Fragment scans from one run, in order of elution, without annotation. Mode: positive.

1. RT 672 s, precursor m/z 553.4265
181.1039:6 226.9515:9 338.3055:6 352.8984:7 358.7915:6 385.1544:6 420.8860:5 441.2141:10 442.2258:6 497.2776:100 498.2802:58 499.2857:6 508.5395:15 510.5800:6 514.9720:6 550.6230:16 551.5878:6 551.6412:9

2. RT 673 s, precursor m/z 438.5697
159.9687:68 175.0413:80 186.2290:100 215.1055:73 226.7870:68 226.9596:69 306.9012:66 321.8625:83 322.8608:97 329.2816:92 371.1625:95 371.2143:66 373.0149:73 398.0967:71 406.1866:68 435.6966:76 436.1745:76 436.4156:73

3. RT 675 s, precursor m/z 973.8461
158.9637:31 226.9515:100 260.1040:12 277.1016:10 294.9366:19 305.1071:13 362.9275:22 364.9154:12 430.9124:16 466.5463:15 566.9009:15 634.8862:18 702.8657:22 838.8557:43 906.8103:15 908.8072:12 970.7487:22 971.7415:16

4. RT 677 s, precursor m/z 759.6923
226.9509:29 311.0702:13 362.9287:13 391.2739:14 488.8652:29 511.9815:13 518.3146:13 522.5820:18 535.3240:28 536.3304:17 566.8852:17 626.8657:15 647.4465:100 648.4568:37 649.4573:14 677.5980:13 699.4108:13 757.5437:28

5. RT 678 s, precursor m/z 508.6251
114.0942:49 226.9469:75 236.2308:42 256.2621:64 257.2671:100 272.3143:50 284.2966:100 285.2959:66 305.7958:49 308.3347:42 337.1750:59 433.3469:64 441.1793:53 451.7786:59 461.2551:42 469.3152:42 505.5548:45 505.7903:52

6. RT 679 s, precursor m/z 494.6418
158.9615:14 176.8565:11 226.9491:100 242.2472:14 242.2835:10 270.3073:14 288.8032:13 294.9439:14 335.9764:10 362.9188:29 371.7375:12 423.0622:10 428.7426:10 430.9077:10 466.5091:12 474.0794:10 491.3068:19 492.5459:22

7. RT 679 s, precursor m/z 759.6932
61.0435:11 107.9667:11 184.0776:12 193.9768:11 216.9236:18 226.9464:16 391.2790:24 423.1923:20 488.8755:14 517.3000:16 535.3231:52 537.3185:15 647.4454:100 648.4443:38 649.4528:15 690.5366:12 757.5339:24 757.6172:17

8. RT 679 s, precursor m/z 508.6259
107.0875:30 175.0402:27 226.9471:42 256.2572:100 282.8811:24 284.2939:43 320.1809:29 336.3705:24 352.8099:26 404.3411:35 439.1393:26 445.1751:26 469.3074:26 471.1330:26 476.2790:26 505.3387:39 505.3980:27 505.5507:51

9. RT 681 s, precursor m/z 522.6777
150.0987:27 184.8851:50 246.8515:30 252.8769:34 270.3144:79 271.3156:29 272.3235:28 318.2644:27 320.8638:48 320.9115:27 352.8175:31 388.8520:47 389.8636:27 453.1853:30 467.8213:28 472.5468:28 480.5076:32 520.5749:100

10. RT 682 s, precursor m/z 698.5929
90.9785:9 135.0539:9 158.9586:11 161.1303:9 226.9495:100 227.9476:19 327.2819:9 362.9279:19 379.3781:9 394.8607:9 430.9144:57 431.9047:12 432.9110:9 498.8990:21 566.8848:30 567.9011:9 634.8818:19 669.4614:11

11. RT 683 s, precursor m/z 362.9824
55.0265:6 83.9411:11 102.8992:9 116.0842:6 158.9617:43 220.1164:10 226.9491:100 227.9447:6 252.8790:10 295.6767:6 316.2694:8 331.2698:8 360.2273:7 360.2781:6 360.3389:7 360.3726:8 361.1434:7 361.2307:11

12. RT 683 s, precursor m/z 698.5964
158.9605:34 179.1086:8 226.9501:100 252.8861:9 294.9335:15 295.9368:9 336.9193:12 362.2452:10 362.9333:12 430.9149:31 431.9064:9 498.9004:12 546.9510:8 560.8200:8 566.8913:28 634.8708:9 696.0253:10 696.6847:12

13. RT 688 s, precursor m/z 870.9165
135.0079:14 146.1196:12 158.9637:23 208.1103:11 226.9518:100 248.8698:11 261.8286:12 362.9265:30 368.2126:13 430.9126:25 498.9001:47 555.3469:11 566.9287:17 592.2697:17 593.2734:37 702.8578:16 744.5394:11 868.5665:15

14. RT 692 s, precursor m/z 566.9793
158.9612:25 226.9495:100 228.9518:11 294.9390:30 295.9497:8 330.8416:6 362.9257:96 362.9794:7 363.9230:6 430.9120:64 500.8818:6 510.5520:11 522.5530:6 524.5485:7 537.3246:7 563.8814:6 564.5985:7 565.3258:7

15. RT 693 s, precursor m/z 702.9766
127.0957:8 158.9625:32 179.0974:12 226.9491:100 295.8675:10 329.2435:9 362.9244:47 364.9310:11 373.7703:9 430.9116:72 431.9188:16 432.9120:9 491.3069:8 498.9040:34 566.8886:24 698.9858:11 699.4957:12 699.8195:10

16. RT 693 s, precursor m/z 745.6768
158.9594:28 200.9516:35 226.9499:32 321.1289:30 336.9238:28 362.9344:29 389.2255:28 463.2265:28 521.3083:61 528.2061:29 542.7498:29 633.4440:90 635.4485:60 677.4327:43 709.3752:100 710.3860:42 742.5895:33 743.4941:43

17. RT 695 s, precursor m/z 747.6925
158.9831:15 226.9778:27 272.0254:7 509.6595:8 521.3831:11 523.3889:12 633.5107:13 634.5213:19 635.5264:11 636.5318:10 653.3840:8 709.4689:100 710.4744:36 711.4727:41 744.9084:11 745.3637:7 745.5797:10 745.6539:59

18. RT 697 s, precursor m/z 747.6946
158.9655:13 200.9509:10 226.9523:10 299.0735:11 388.8603:8 430.9059:18 506.2813:8 521.3671:10 523.3307:12 633.4241:11 635.4551:23 693.3566:12 709.3791:100 710.3836:64 711.3785:37 712.3864:8 744.8461:14 745.5591:30

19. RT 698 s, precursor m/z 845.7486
207.0983:35 226.9492:51 235.0956:46 251.0920:28 279.0845:100 297.0926:27 362.9295:27 561.3329:32 621.3595:35 673.4693:35 674.4605:38 730.5181:27 733.4848:55 785.5811:68 786.5992:30 842.6389:75 843.6580:39 844.0833:32

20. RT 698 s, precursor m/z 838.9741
122.9916:6 158.9636:8 166.9285:6 205.0912:6 226.9492:100 294.9359:8 362.9271:12 430.9102:14 431.9206:5 479.2272:5 498.9033:5 530.3796:5 566.8896:26 628.9969:5 634.8779:16 702.8629:19 711.5176:5 770.8668:6

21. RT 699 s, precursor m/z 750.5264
158.9698:4 226.9519:9 271.0860:4 362.9236:6 523.3218:7 635.4479:5 636.4517:4 653.3097:6 685.4347:3 695.3676:5 696.3508:3 709.3790:100 710.3853:52 711.3795:40 712.3886:25 713.3809:5 747.5724:35 748.5824:21

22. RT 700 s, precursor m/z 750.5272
158.9612:3 226.9491:9 523.3231:6 524.3154:4 635.4457:9 636.4504:8 637.4431:3 653.3218:5 693.3386:5 694.3614:5 695.3429:4 709.3807:100 709.4902:5 710.3817:52 711.3780:47 712.3770:24 747.5753:27 748.5753:20

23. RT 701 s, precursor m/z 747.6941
158.9644:3 226.9483:5 362.9268:4 521.3102:2 566.9006:3 633.4342:3 635.4553:5 636.4446:3 654.3018:2 655.2969:2 693.3382:6 694.3327:2 709.3793:100 709.4951:3 710.3840:43 711.3775:29 715.4874:2 745.5532:11

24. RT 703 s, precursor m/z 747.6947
226.9458:5 230.9234:2 362.9299:2 430.9094:3 540.8732:2 633.4333:2 635.4471:4 636.4429:2 637.4488:2 693.3392:5 708.8525:2 709.3743:100 710.3799:57 711.3740:48 712.3745:4 744.8344:2 745.4789:2 745.5471:6

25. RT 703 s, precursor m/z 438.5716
158.9609:81 226.2474:75 238.8998:75 243.2942:85 305.0826:71 307.1789:83 349.1899:81 351.2272:100 370.9556:77 371.1611:48 372.1602:77 396.1710:89 399.2073:77 417.8999:83 436.4421:71

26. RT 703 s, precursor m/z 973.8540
158.9652:19 226.9487:100 227.9573:14 294.9337:14 351.1032:14 362.9261:35 430.9105:20 498.8999:24 566.8908:14 625.2200:12 702.8538:15 770.8407:13 838.8338:19 839.8196:14 906.8190:12 913.6557:21 970.7166:20 971.7383:24

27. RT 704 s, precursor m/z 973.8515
217.1133:13 226.9479:100 294.9387:20 333.0958:22 351.1051:30 362.9219:44 430.9123:15 566.8892:27 648.4405:14 702.8584:22 703.8682:21 801.5266:14 838.8402:19 913.6711:24 914.6565:19 940.8536:14 970.7346:15 971.7318:20

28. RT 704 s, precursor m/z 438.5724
214.2457:84 232.0510:100 242.2844:77 243.9384:90 329.2421:90 332.0286:74 357.1432:74 364.1125:88 369.8811:72

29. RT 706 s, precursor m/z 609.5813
226.9475:19 239.0994:16 243.9399:16 254.2739:16 281.2872:16 283.2638:20 293.0266:18 331.1865:68 333.1849:19 336.9252:16 352.2277:18 391.2785:16 456.8285:21 508.5463:23 606.5032:16 606.6062:23 607.4689:100 607.6372:22

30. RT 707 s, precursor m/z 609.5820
158.9614:20 159.1179:15 226.9529:46 273.1812:16 282.3135:28 331.1869:100 332.1959:34 333.1873:22 362.9147:14 404.8373:16 430.9128:22 520.5946:26 523.6096:18 533.4974:15 561.8082:18 577.8804:14 607.4670:86 607.5362:16

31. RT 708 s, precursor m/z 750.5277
158.9640:1 226.9507:3 635.4393:2 693.3488:5 694.3459:1 695.3384:2 707.2034:1 709.3794:100 710.3839:40 711.3822:52 712.3823:22 713.3893:4 747.5701:3 748.5817:4

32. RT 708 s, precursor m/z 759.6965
158.9621:18 226.9488:25 272.9671:16 319.1378:15 373.2388:16 412.7479:17 423.1956:30 430.9227:18 494.5671:23 535.3175:54 551.8561:17 647.4447:100 648.4535:34 649.4474:20 692.8928:17 702.8776:17 757.5193:20 757.6141:21

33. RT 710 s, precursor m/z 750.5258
64.0815:1 158.9588:1 226.9492:5 294.9489:1 362.9236:2 494.5591:1 655.3297:1 693.3557:5 694.3531:2 695.3366:3 708.5280:1 709.3812:100 710.3854:55 711.3810:54 712.3835:20 713.3898:4 747.5806:6 748.5767:1

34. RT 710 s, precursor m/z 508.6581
142.9964:63 228.2264:62 236.9923:66 242.2450:56 256.2613:87 285.8209:68 294.9403:70 349.1818:70 395.2243:86 415.0482:58 439.1402:59 439.2361:65 439.4614:68 491.2933:68 505.3863:92 505.5142:55 506.4558:93 506.5607:100

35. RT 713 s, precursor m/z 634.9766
158.9621:50 193.9472:10 226.9490:100 229.0819:11 254.2869:12 294.9401:11 362.9233:56 363.9327:22 364.9347:13 430.9151:58 432.9179:11 498.9010:34 520.5645:10 592.8333:10 617.1321:12 631.6186:14 633.4219:19 633.4647:15

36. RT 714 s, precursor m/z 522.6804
184.8852:18 226.9467:39 252.8696:30 270.3135:55 271.2755:17 272.1331:20 319.2274:18 340.3612:20 376.3335:19 402.8739:18 440.1672:21 444.1703:19 465.5168:19 480.5104:17 488.3382:18 506.5369:18 519.7871:17 520.5803:100

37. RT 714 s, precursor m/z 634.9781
90.9759:15 158.9629:48 166.9778:10 207.0919:12 212.9555:11 226.9495:99 235.1639:11 294.9489:16 339.0370:11 362.9252:78 363.9316:26 364.9387:11 430.9128:100 498.9073:28 505.3148:11 563.4989:11 632.4529:13 633.4196:30

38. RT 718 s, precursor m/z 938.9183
123.0898:8 226.9516:100 228.0626:8 272.1674:9 275.1668:8 284.1813:9 328.1604:19 362.9266:10 430.9203:28 512.2894:8 591.2661:8 636.9035:8 700.5029:8 702.8784:8 768.5277:8 770.8530:19 831.5992:12 880.6840:10

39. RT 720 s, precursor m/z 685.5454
90.9925:35 158.9853:36 174.9708:29 213.8322:28 218.1438:29 226.9816:100 245.1821:29 275.1955:31 286.9463:30 429.1489:31 430.1400:31 430.9785:28 438.9516:31 484.7839:34 551.0081:31 570.4918:29 675.9240:29 682.7164:34

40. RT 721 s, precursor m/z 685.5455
226.9787:100 347.0466:38 359.2566:67 361.2720:49 362.9813:46 430.9632:79 472.5032:38 472.9922:36 522.6742:33 538.0810:36 579.1993:38 585.8960:35 664.5419:59 675.6821:37 675.9637:35 678.6729:35 683.5198:50

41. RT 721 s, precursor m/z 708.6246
158.9821:18 226.9830:16 232.9344:12 336.9577:13 350.2837:14 405.7829:16 439.2616:44 495.3284:76 496.3266:49 497.3780:14 543.5753:13 551.4046:100 552.3984:19 607.4716:14 608.4727:17 663.5414:75 664.5526:33 705.5540:13

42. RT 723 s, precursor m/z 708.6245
226.9460:11 439.2006:33 440.2025:7 495.2641:87 496.2657:27 497.2715:5 551.3279:44 552.3275:12 553.3278:5 607.3901:16 608.3954:7 663.4507:100 664.4551:57 665.4625:12 666.4572:5 705.4830:6 706.4731:6 706.5149:6

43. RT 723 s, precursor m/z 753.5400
226.9509:15 335.0823:12 423.2738:10 430.8987:16 498.8867:14 566.9145:11 685.4299:100 686.4455:42 686.5342:10 687.4525:24 693.3484:16 709.3748:77 710.3851:39 711.3770:53 712.3807:38 713.3748:18 749.4917:10 749.5725:16

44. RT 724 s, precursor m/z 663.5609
226.9527:15 327.0741:11 362.9298:21 363.1686:14 383.1374:19 384.1409:10 430.9088:10 439.2014:40 440.2056:21 459.6732:9 495.2653:100 495.3126:15 496.2696:36 551.3210:13 552.3302:11 607.3901:22 608.3881:18 661.4482:11

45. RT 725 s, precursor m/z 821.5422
161.1059:13 162.1203:7 163.1213:7 164.1198:7 242.9236:7 294.9344:8 411.1082:7 422.2108:7 438.2881:7 492.2332:7 498.8967:7 634.8716:9 685.4368:100 686.4422:35 686.5566:7 687.4359:19 818.6470:7 819.5884:11

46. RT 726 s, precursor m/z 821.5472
144.1099:9 157.0807:9 163.1227:15 226.9497:21 227.9587:9 268.9540:8 328.0091:8 362.9447:22 430.9126:10 498.9000:10 559.2115:9 566.8832:13 685.4398:100 686.4339:37 687.4449:21 751.5859:9 752.8851:9 819.6187:12

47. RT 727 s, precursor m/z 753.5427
94.0602:9 200.9475:7 226.9501:13 267.2093:7 447.9099:8 647.9633:6 683.4156:7 685.4315:100 686.4344:45 687.4490:10 693.3333:7 695.3450:7 709.3732:28 710.3812:35 711.3776:53 712.3819:30 750.4990:6 751.4953:7

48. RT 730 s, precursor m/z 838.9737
90.9805:7 158.9667:12 226.9499:100 266.9600:7 294.9382:10 317.2206:7 362.9278:26 430.9129:50 431.9123:12 498.8951:18 566.8873:52 634.8735:25 702.8660:28 705.8699:8 728.5104:10 730.4982:8 771.7044:8 835.6799:8

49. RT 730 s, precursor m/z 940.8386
147.9337:15 158.9619:23 226.9497:100 277.1421:20 277.1763:28 374.1609:20 375.1596:15 430.9265:18 431.9256:15 498.8973:25 537.2219:18 634.8770:17 702.8514:18 736.8663:15 770.8594:22 829.5784:16 880.6682:15 881.6553:19

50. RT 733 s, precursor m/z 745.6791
226.9493:44 294.9391:17 393.1674:16 409.1813:19 446.8874:16 465.2219:18 472.9073:16 512.9232:17 522.2986:16 540.8832:27 608.8873:18 633.4260:34 634.4313:31 636.4443:24 709.3820:100 710.3936:26 710.9631:16 744.0410:26

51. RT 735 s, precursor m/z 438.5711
144.0788:86 216.9174:78 242.2819:88 338.3000:92 371.1591:78 372.1627:73 373.1588:65 373.2426:100 399.1863:86

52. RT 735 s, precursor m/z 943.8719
226.9508:59 272.1653:11 277.1063:10 294.9433:14 374.1662:22 375.1548:11 430.9122:15 468.2724:11 498.8913:10 547.4465:10 566.8777:15 685.4352:12 828.5435:10 880.6631:12 885.6371:16 940.6857:69 941.5622:13 941.6880:100

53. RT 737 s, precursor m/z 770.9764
158.9590:28 160.9702:7 226.9493:100 233.1099:7 294.9413:8 325.1986:6 362.9230:24 364.9555:7 430.9117:36 471.8088:8 473.0676:7 498.8993:61 566.8862:36 567.8689:8 634.8785:12 635.8707:13 702.8535:7 768.6252:6

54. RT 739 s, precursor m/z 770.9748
158.9617:45 216.9230:8 226.9510:100 227.9674:8 228.9571:9 263.1267:9 279.1769:8 294.9387:9 362.9250:23 430.9111:41 431.9122:9 498.8998:35 508.5304:12 566.8851:32 634.8709:23 702.8547:14 768.6270:16 768.7983:9

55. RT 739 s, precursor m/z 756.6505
158.9672:59 327.2160:41 395.2945:47 457.2390:41 535.3165:41 566.9131:39 578.7883:50 647.4458:100 648.4558:55 677.0451:45 685.4383:94 686.4926:50 687.4471:50 711.3887:46 713.3630:51 737.6113:40 749.1913:67 753.4168:40

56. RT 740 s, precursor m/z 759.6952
205.0857:15 216.9215:24 226.9473:34 243.9390:20 256.2604:16 400.9020:16 488.8742:17 522.6030:17 535.3201:29 536.3290:19 566.8982:16 647.4534:100 648.4446:24 649.4541:18 756.5222:37 757.0352:63 757.5241:42 758.0338:21

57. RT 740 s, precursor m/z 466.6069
158.9612:100 214.2523:65 216.9232:55 226.9514:54 226.9771:74 227.9586:61 228.9543:59 242.2843:62 259.0589:72 297.8215:51 340.9812:64 356.7116:70 362.9180:64 382.0880:66 394.0061:55 398.0300:55 464.2756:53 464.5246:81

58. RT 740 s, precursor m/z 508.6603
158.9621:56 216.9174:41 226.9439:55 228.1054:46 247.1356:47 250.8539:44 256.0820:46 256.2923:49 270.9781:47 284.2919:40 300.8758:42 307.3242:41 371.1520:100 372.1552:41 373.2195:67 439.1461:48 505.5134:45 506.5492:44

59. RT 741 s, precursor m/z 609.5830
151.1096:20 200.9508:29 226.9515:27 227.9496:17 252.8824:16 268.2982:26 268.9539:20 283.3106:24 304.2359:16 313.0306:17 331.1815:100 332.1925:24 455.5304:16 520.5655:17 577.3535:17 591.5858:18 606.6695:19 607.4759:17

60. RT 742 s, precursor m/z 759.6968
158.9625:41 216.9215:39 226.9467:60 227.9551:22 362.9277:23 421.8823:21 423.2089:27 423.2365:33 430.9195:42 479.3399:28 536.3381:27 624.8450:58 647.4489:73 649.4500:24 756.5303:100 757.0336:84 757.5391:62 758.0432:33

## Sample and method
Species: Cyanobacteria
Acquired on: maXis
Preparation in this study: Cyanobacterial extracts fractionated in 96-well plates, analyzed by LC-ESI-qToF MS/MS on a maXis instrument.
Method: LC-ESI-qToF MS/MS, maXis
Project: Cyanobacteria
MassIVE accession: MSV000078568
